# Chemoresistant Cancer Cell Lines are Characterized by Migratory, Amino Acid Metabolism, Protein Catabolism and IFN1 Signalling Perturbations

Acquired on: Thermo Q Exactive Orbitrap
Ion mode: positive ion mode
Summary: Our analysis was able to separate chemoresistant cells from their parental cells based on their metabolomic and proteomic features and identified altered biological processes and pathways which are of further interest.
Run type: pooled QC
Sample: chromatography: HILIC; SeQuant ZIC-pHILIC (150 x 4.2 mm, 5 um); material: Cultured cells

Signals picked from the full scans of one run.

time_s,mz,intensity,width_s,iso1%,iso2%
424,281.0954,1.4e7,4,-,-
425,352.1324,2.2e7,5,19,6
425,204.1231,9.3e6,5,-,-
425,218.2115,8.1e6,9,19,-
425,151.0966,7.3e6,5,-,-
426,190.0527,6.2e6,5,-,-
427,355.0632,3.2e8,5,21,4
427,298.0967,2.5e8,5,12,4
427,194.0813,8.4e7,4,11,-
427,134.0813,2.6e7,4,-,-
427,515.1697,1.6e7,5,27,-
427,174.0549,1.1e7,4,-,-
427,136.0614,1.1e7,5,-,-
427,652.1525,9.8e6,4,-,-
427,181.1085,8.7e6,5,-,-
427,279.0910,7.8e6,5,-,-
427,316.1293,7.4e6,3,-,-
427,260.1856,6.5e6,5,-,-
427,413.2886,5.6e6,4,-,-
428,192.0690,3.1e7,4,-,-
428,425.1377,2.8e7,5,20,-
428,180.0656,2.3e7,4,11,-
428,162.0585,1.9e7,5,-,-
428,128.0707,1.2e7,5,-,-
428,144.0656,6.5e6,4,-,-
428,206.0846,6.2e6,4,-,-
429,123.0554,8.3e8,5,6,-
429,167.0929,2.4e8,6,8,-
429,174.0762,1.6e7,5,-,-
430,263.0960,3.3e7,8,12,5
431,246.1699,2.9e8,11,13,2
431,148.0427,8.2e7,8,6,5
431,152.0499,6.5e6,8,-,-
434,176.0377,2.8e7,15,5,5
437,127.0391,1.9e7,13,7,-
437,126.0663,8.0e6,15,8,-
439,456.1258,6.0e7,13,24,10
449,324.8454,6.0e7,147,-,-
449,322.8473,4.8e7,147,-,-
453,326.8436,2.7e7,147,-,-
453,146.0271,6.0e6,19,12,-
459,271.0746,1.0e7,15,13,-
464,170.0812,1.1e9,13,8,1
464,152.0707,5.2e7,13,9,-
464,347.1406,1.1e7,10,17,-
464,273.0294,9.5e6,14,11,52
464,274.0546,6.0e6,13,-,-
464,137.0459,5.9e6,13,-,-
465,361.9619,1.1e7,12,-,-
465,363.9601,1.0e7,13,21,25
465,134.0601,1.2e7,14,12,-
465,170.0660,7.1e6,13,-,-
471,615.4031,1.0e7,24,40,-
471,150.0550,1.0e7,16,-,-
472,232.1540,1.2e9,18,12,1
472,85.0285,7.8e6,12,-,-
475,232.1347,7.4e6,12,-,-
475,168.0656,3.1e7,15,10,-
476,481.2116,6.2e6,17,-,-
490,235.9129,1.1e8,182,-,-
490,206.0813,5.9e6,15,-,-
491,233.9147,1.3e8,181,-,-
501,237.9111,2.6e7,180,-,-
501,220.0822,8.6e6,11,10,-
501,234.0769,7.3e6,36,8,-
502,234.9188,7.1e6,140,-,-
505,236.9171,6.3e6,137,-,-
506,268.1039,9.7e6,15,-,-
508,228.2685,1.7e7,55,-,-
508,191.0485,1.0e7,16,8,-
508,180.0656,9.3e6,14,11,-
509,242.0998,2.1e7,45,-,-
509,148.0427,6.4e6,20,-,-
509,176.0377,6.3e6,30,-,-
510,305.1242,1.7e7,27,-,-
512,138.0342,5.6e6,17,-,-
513,461.2105,8.9e6,11,24,33
513,223.1190,8.4e6,15,-,-
515,220.1179,5.0e8,16,10,15
515,202.1074,6.9e6,16,13,-
515,441.2263,6.4e6,11,20,46
517,134.0271,1.0e8,18,-,-
519,572.2271,7.2e6,10,28,110
522,258.1081,6.3e6,16,10,-
523,353.1161,3.8e8,15,19,4
523,198.0874,8.9e7,15,8,-
523,705.2249,3.4e7,11,41,19
523,309.1265,1.5e7,15,29,5
523,727.2072,8.5e6,15,47,-
525,328.1388,1.0e7,23,19,-
527,375.0981,1.1e7,28,-,-
528,213.0988,1.2e7,60,-,-
535,192.8876,7.5e6,149,-,-
535,218.1387,1.2e8,15,11,-
535,290.1233,1.8e7,15,15,-
535,205.0820,1.2e7,14,9,-
535,144.9916,5.9e6,14,-,-
538,255.0974,5.6e6,16,17,-
541,194.8858,6.9e6,146,-,-
541,136.0619,5.7e6,13,-,-
